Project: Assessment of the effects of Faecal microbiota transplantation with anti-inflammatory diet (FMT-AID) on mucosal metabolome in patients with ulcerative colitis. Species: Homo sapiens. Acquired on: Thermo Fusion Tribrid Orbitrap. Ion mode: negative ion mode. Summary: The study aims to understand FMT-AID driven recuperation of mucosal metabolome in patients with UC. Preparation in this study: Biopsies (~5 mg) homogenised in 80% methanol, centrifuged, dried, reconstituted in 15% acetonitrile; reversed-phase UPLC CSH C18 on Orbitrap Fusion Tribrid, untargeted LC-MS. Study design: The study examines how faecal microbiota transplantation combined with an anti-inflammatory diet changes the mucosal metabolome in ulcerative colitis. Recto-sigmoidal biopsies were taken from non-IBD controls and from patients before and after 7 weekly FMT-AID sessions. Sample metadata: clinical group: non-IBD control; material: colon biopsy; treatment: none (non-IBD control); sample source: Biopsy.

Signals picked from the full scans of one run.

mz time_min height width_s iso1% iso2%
160.9767 11.91 2.4e4 59 - -
365.1405 11.91 2.3e4 36 - -
302.6337 11.91 2.3e4 27 - -
226.9661 11.91 2.3e4 48 - -
455.1423 11.91 2.2e4 27 - -
550.3153 11.91 2.2e4 69 - -
419.2399 11.91 2.2e4 14 - -
324.8825 11.91 2.2e4 30 - -
621.3066 11.91 1.8e4 66 - -
115.9064 11.91 1.7e4 53 - -
464.3148 11.91 1.7e4 14 - -
288.9367 11.91 1.7e4 28 - -
608.2524 11.91 1.6e4 21 - -
134.9217 11.91 1.5e4 69 - -
528.2638 11.91 1.4e4 43 - -
667.3085 11.91 1.2e4 21 - -
497.2719 11.91 1.2e4 87 - -
117.9362 11.91 1.1e4 48 - -
308.9073 11.91 1.0e4 27 - -
150.9344 11.91 9.3e3 20 - -
244.9479 11.91 9.2e3 12 - -
260.9164 11.94 5.8e4 41 - -
133.9234 11.94 5.7e4 57 - -
100.9259 11.94 2.3e4 57 - -
136.8944 11.94 1.7e4 57 - -
502.8595 11.94 1.5e4 32 - -
196.9219 11.94 1.5e4 32 - -
246.9366 11.94 1.4e4 46 - -
392.8700 11.94 1.4e4 32 - -
156.9964 11.94 1.4e4 43 - -
174.9605 11.94 1.4e4 59 - -
461.1589 11.94 1.1e4 23 - -
526.2483 11.94 1.1e4 14 - -
278.8750 11.94 9.2e3 14 - -
198.9227 11.97 9.6e4 14 - -
134.8751 11.97 6.0e4 14 - -
190.8908 11.97 4.4e4 12 - -
268.9071 11.97 3.4e4 12 - -
110.9428 11.97 3.3e4 14 - -
144.9039 11.97 3.3e4 12 - -
